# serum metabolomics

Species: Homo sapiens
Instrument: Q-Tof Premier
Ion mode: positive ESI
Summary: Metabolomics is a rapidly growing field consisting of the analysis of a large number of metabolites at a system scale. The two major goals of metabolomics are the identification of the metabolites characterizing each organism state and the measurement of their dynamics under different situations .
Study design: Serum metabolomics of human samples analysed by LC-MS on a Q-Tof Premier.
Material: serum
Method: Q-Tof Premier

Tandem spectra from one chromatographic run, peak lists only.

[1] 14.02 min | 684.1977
684.203=100; 429.083=61;
341.019=51; 355.072=23;
281.050=14; 221.084=14;
267.001=14; 207.030=10;
344.197=6; 341.310=6;
400.977=5; 147.066=5;
489.070=5; 359.017=3;
225.041=3; 325.006=2;
73.047=2; 563.746=2;
432.428=1; 429.129=1

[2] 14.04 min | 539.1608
283.050=100; 284.047=96;
282.052=87; 506.109=66;
281.051=49; 539.165=46;
418.033=42; 522.134=34;
329.967=32; 147.066=25;
327.969=19; 328.964=19;
148.067=17; 149.061=15;
223.080=12; 344.017=12;
343.012=12; 266.018=11;
209.027=10; 326.973=10;
417.039=9; 268.017=9;
73.048=8; 342.014=8;
208.029=7; 207.037=7;
301.070=7; 416.044=7

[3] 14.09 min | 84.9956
59.933=100; 71.953=22;
55.960=10; 56.969=10;
60.933=3

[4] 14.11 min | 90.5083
57.937=100; 83.939=9;
56.967=9; 72.938=4;
83.997=3; 81.938=3;
55.936=3; 84.946=2;
55.983=2

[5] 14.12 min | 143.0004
84.960=100; 56.944=86;
57.938=79; 98.964=47;
55.937=34; 71.953=24;
100.957=22; 72.939=20;
126.968=19; 59.932=19;
101.950=17; 100.932=15;
83.936=14; 58.946=14;
73.939=9; 74.937=9;
84.940=8; 85.943=7;
85.121=7; 55.959=7;
56.967=6; 71.932=5;
101.936=5; 128.957=5;
124.966=5; 69.937=5;
114.956=4; 54.942=4

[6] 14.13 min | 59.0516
59.052=100; 57.036=11

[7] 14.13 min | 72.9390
55.057=100; 58.043=64;
55.941=57; 57.034=45;
53.042=29; 72.938=20;
55.937=15; 56.933=5

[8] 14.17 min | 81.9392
79.943=100; 55.936=34;
53.940=30; 70.943=8;
54.943=5; 81.942=3

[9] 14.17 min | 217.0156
100.933=100; 118.943=64;
56.945=60; 142.941=53;
72.939=53; 173.085=48;
144.869=48; 155.073=46;
114.984=41; 55.937=36;
83.048=31; 185.891=30;
70.960=29; 74.954=29;
111.044=27; 114.953=25;
69.074=25; 170.869=22;
55.057=22; 111.119=22;
139.866=20; 128.947=19;
143.857=18; 97.939=17;
132.967=17; 171.877=16;
57.072=14; 89.058=14

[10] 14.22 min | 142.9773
56.945=100; 57.945=50;
55.937=39; 72.939=25;
98.971=24; 100.933=13;
101.936=7; 83.934=7;
73.940=5; 84.938=4;
58.946=4; 97.969=4;
71.931=4; 59.933=3;
69.936=3; 126.970=3;
67.937=3; 114.963=3;
84.960=3; 97.933=3;
71.955=2

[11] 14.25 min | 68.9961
55.937=100; 56.181=3;
57.150=3; 56.887=3;
56.117=2; 56.471=2

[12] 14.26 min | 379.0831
248.948=100; 204.959=90;
172.861=27; 266.959=25;
318.792=22; 274.801=22;
149.023=22; 215.790=18;
160.968=17; 323.023=16;
164.966=8; 202.872=8;
218.865=8; 260.919=8;
144.865=7; 246.809=7;
379.080=7; 318.968=6;
338.192=6; 244.792=5;
136.968=5; 143.856=5;
170.871=5; 260.794=5;
201.864=4; 289.813=4;
228.790=4; 276.796=4

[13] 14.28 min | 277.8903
172.862=100; 218.867=61;
162.833=53; 143.859=40;
192.843=29; 236.834=29;
128.872=21; 144.867=17;
174.878=17; 127.863=14;
56.944=11; 217.859=10;
55.938=9; 97.970=9;
158.972=9; 116.976=8;
190.872=8; 72.938=8;
173.869=7; 200.869=7;
188.875=7; 214.863=7;
100.931=6; 186.868=6;
114.984=6; 201.866=5;
215.893=5; 204.853=5

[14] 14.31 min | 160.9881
114.959=100; 56.945=71;
71.954=61; 116.975=47;
55.937=35; 97.933=30;
100.933=19; 72.939=17;
61.043=9; 98.970=9;
132.970=7; 142.966=6;
57.944=6; 59.933=5;
100.957=4; 71.929=4;
112.956=4; 74.955=3;
73.934=3; 101.950=2;
118.943=2; 103.941=2;
125.939=2

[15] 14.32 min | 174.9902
71.954=100; 92.902=94;
114.957=56; 88.980=47;
72.939=38; 133.929=35;
97.934=34; 55.936=22;
115.952=15; 142.962=11;
110.966=11; 98.964=10;
70.958=10; 112.954=10;
112.991=9; 125.939=9;
89.965=8; 114.975=8;
57.936=7; 73.941=7;
157.968=6; 61.030=6;
56.947=5; 51.941=5;
98.945=5; 133.096=4;
84.960=4; 119.085=4

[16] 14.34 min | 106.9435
91.056=100; 71.932=68;
65.040=68; 72.939=56;
55.938=35; 88.933=26;
81.937=19; 77.041=18;
51.030=13; 70.944=11;
79.057=9; 70.963=9;
53.943=8; 105.070=8;
91.946=6; 62.018=6;
63.025=4; 103.055=4;
56.934=4; 56.945=4;
50.020=3; 73.104=2

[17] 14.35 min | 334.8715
172.861=100; 252.817=73;
143.858=20; 293.844=20;
333.151=15; 270.825=15;
128.872=13; 185.936=11;
156.889=9; 140.914=8;
72.941=8; 280.825=7;
170.874=7; 217.881=7;
331.134=7; 144.869=7;
200.861=7; 113.961=7;
246.866=6; 173.131=6;
215.790=6; 213.889=6;
213.787=6; 214.920=5;
175.875=5; 174.039=5;
149.026=5; 202.891=4

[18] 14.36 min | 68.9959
55.937=100; 56.601=3

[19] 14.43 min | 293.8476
172.862=100; 252.822=64;
72.939=39; 144.870=30;
128.868=26; 116.978=22;
162.834=20; 88.965=19;
160.854=17; 190.847=17;
127.866=17; 143.866=16;
102.953=16; 150.934=15;
176.851=15; 143.858=15;
174.023=15; 130.971=13;
160.842=13; 55.937=13;
146.941=11; 211.945=10;
205.859=10; 114.981=10;
70.960=10; 174.029=9;
87.962=9; 142.944=8

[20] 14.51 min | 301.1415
301.141=100; 172.860=23;
98.990=15; 217.857=13;
283.043=11; 162.832=8;
128.870=7; 267.011=7;
114.950=7; 250.981=7;
218.862=6; 141.863=5;
113.867=5; 218.832=3;
51.941=3

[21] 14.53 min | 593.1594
355.070=100; 267.001=62;
281.054=27; 221.083=20;
400.996=15; 73.048=10;
384.952=7; 357.007=6;
147.066=6; 355.354=3;
419.001=2; 371.088=2

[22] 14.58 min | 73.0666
55.057=100; 58.043=64;
55.065=31; 73.069=27;
57.039=20; 53.040=15;
55.935=8

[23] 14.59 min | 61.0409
61.043=100; 61.033=31

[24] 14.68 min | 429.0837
341.022=100; 238.920=49;
429.083=35; 256.930=28;
147.065=26; 324.990=26;
207.031=22; 312.995=20;
369.050=18; 271.101=16;
149.024=11; 311.163=10;
73.048=9; 289.111=7;
369.003=7; 369.063=7;
198.915=6; 98.986=5;
220.872=5; 369.166=4;
351.840=4; 343.738=4;
268.981=4; 267.011=4;
259.089=4; 219.228=3;
186.905=3; 309.177=3

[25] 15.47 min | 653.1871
355.071=100; 267.000=24;
593.157=17; 281.048=15;
221.081=11; 73.047=6;
400.976=5; 221.097=4;
400.992=3; 207.032=3;
430.770=3; 371.084=3;
355.378=3; 147.066=2
